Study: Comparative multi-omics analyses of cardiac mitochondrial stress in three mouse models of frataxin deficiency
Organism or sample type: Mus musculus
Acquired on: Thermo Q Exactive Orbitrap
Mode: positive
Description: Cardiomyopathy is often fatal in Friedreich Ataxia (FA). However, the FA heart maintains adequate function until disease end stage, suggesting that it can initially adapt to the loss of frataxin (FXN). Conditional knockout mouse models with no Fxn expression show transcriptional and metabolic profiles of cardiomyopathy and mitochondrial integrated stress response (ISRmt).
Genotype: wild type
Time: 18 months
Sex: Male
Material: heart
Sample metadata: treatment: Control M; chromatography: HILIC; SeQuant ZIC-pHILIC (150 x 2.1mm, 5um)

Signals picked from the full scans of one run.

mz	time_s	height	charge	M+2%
203.103	552	8.3e4	-	-
192.123	552	7.3e4	-	-
176.092	552	7.0e4	-	-
391.123	552	6.5e4	-	-
144.048	552	5.8e4	-	-
153.139	552	5.7e4	-	-
146.980	552	5.7e4	-	-
156.102	552	5.2e4	-	-
143.118	552	4.6e4	-	-
241.155	552	4.4e4	-	-
216.226	552	4.3e4	-	-
191.164	552	3.8e4	-	-
172.112	552	3.7e4	-	-
342.033	552	3.7e4	-	-
186.087	552	3.3e4	-	-
183.033	552	3.2e4	-	-
196.035	552	2.9e4	-	-
110.060	553	8.4e4	-	-
230.114	553	8.3e4	-	-
157.134	553	6.1e4	-	-
119.061	553	5.2e4	-	-
163.087	553	5.2e4	-	-
198.209	553	4.6e4	-	-
270.062	553	4.3e4	-	-
431.141	553	3.6e4	-	-
151.050	553	3.5e4	-	-
163.075	553	3.3e4	-	-
159.169	553	3.2e4	-	-
359.044	553	3.1e4	-	-
157.061	555	2.1e5	-	-
439.146	555	6.9e4	-	-
167.082	555	6.6e4	-	-
324.077	555	5.3e4	-	-
685.204	555	5.0e4	-	-
177.066	555	4.7e4	-	-
195.088	555	4.1e4	-	-
180.102	555	4.1e4	-	-
164.082	555	4.0e4	-	-
130.123	555	3.5e4	-	-
182.093	555	3.3e4	-	-
386.240	555	3.2e4	-	-
171.090	555	2.8e4	-	-
204.098	556	2.9e5	-	-
234.077	556	1.9e5	-	-
176.139	556	1.1e5	-	-
84.081	556	8.8e4	-	-
302.095	556	8.2e4	-	-
318.072	556	7.4e4	-	-
176.111	556	7.1e4	-	-
417.150	556	5.9e4	-	-
112.087	556	4.9e4	-	-
376.031	556	4.6e4	-	-
340.054	556	4.3e4	-	-
245.043	556	3.8e4	-	-
142.159	556	3.7e4	-	-
141.005	556	3.0e4	-	-
222.066	556	2.6e4	-	-
133.105	557	4.3e4	-	-
146.060	557	3.6e4	-	-
172.133	557	3.0e4	-	-
378.093	557	2.8e4	-	-
309.227	557	2.7e4	-	-
188.128	559	1.5e5	-	-
119.090	559	1.3e5	-	-
248.149	559	5.2e4	-	-
218.034	559	3.7e4	-	-
164.092	559	3.7e4	-	-
87.100	559	3.6e4	-	-
181.035	559	3.5e4	-	-
197.090	560	1.5e5	-	-
145.134	560	4.0e4	-	-
219.072	560	3.3e4	-	-
153.077	560	2.7e4	-	-
194.103	561	3.3e5	-	-
203.015	561	1.0e5	-	-
147.077	561	9.0e4	-	-
282.068	561	8.0e4	-	-
128.082	561	4.3e4	-	-
136.039	561	3.7e4	-	-
361.004	561	3.2e4	-	-
125.090	561	3.0e4	-	-
304.050	561	2.9e4	-	-
208.025	561	2.8e4	-	-
147.092	561	2.8e4	-	-
109.076	562	1.8e5	-	-
255.155	562	9.4e4	-	-
135.055	562	8.1e4	-	-
158.081	562	5.4e4	-	-
379.994	562	4.2e4	-	-
178.072	562	2.6e4	-	-
284.134	564	2.7e5	1	-
298.046	564	1.3e5	-	-
192.087	564	6.8e4	-	-
281.030	564	6.7e4	-	-
279.001	564	6.2e4	-	-
112.076	564	4.6e4	-	-
218.139	564	3.7e4	-	-
277.137	564	3.1e4	-	-
114.062	564	2.7e4	-	-
101.107	564	2.6e4	-	-
